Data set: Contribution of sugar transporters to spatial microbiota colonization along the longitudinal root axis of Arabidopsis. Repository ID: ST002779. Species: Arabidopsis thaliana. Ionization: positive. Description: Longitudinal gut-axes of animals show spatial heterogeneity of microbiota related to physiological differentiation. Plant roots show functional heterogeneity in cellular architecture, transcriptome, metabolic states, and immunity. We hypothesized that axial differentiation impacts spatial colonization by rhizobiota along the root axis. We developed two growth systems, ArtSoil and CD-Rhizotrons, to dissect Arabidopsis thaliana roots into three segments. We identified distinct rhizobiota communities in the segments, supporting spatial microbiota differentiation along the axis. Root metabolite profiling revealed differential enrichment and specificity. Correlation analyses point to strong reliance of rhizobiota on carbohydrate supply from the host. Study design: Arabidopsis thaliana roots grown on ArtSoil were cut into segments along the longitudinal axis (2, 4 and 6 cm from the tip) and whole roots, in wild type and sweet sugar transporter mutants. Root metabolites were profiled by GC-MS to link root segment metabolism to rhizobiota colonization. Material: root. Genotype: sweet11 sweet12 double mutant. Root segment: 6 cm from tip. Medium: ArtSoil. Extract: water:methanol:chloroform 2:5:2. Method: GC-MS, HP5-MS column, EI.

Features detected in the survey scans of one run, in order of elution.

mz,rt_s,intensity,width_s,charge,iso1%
159.0,594,3.3e3,2,-,-
217.1,594,3.2e3,3,-,-
205.0,594,3.1e3,1,-,-
216.1,594,2.9e3,2,-,-
188.0,594,2.5e3,2,-,-
231.0,594,2.4e3,2,-,-
276.1,594,2.2e3,1,-,-
144.0,594,1.7e3,2,-,-
163.1,594,1.6e3,1,-,-
156.0,594,1.5e3,2,-,-
190.0,594,1.4e3,2,-,-
232.0,594,1.3e3,2,-,-
84.0,594,4.6e3,2,-,-
86.0,594,3.9e3,2,-,-
113.1,594,3.6e3,2,-,-
158.0,594,2.6e3,2,-,-
116.1,594,2.4e3,2,-,-
61.0,594,1.6e3,2,-,-
87.0,594,5.9e3,2,-,-
98.0,594,3.2e3,2,-,-
112.0,594,3.0e3,2,-,-
155.1,594,1.7e3,2,-,-
99.1,595,4.9e3,2,-,-
70.0,595,4.5e3,2,-,-
83.0,595,4.1e3,2,-,-
89.0,595,3.7e3,2,-,-
97.0,595,3.4e3,2,-,-
198.2,595,2.9e3,1,-,-
141.1,595,2.1e3,2,-,-
173.0,595,2.1e3,2,-,-
96.0,595,1.8e3,3,-,-
228.1,595,5.5e3,2,1,24
157.0,595,3.3e3,2,-,-
154.0,595,2.2e3,2,-,-
126.0,595,3.2e3,10,-,-
142.1,596,3.2e3,2,-,-
268.0,596,1.3e3,2,-,-
174.0,597,3.4e3,2,-,-
242.0,597,1.3e3,2,-,-
228.1,598,1.8e3,2,-,-
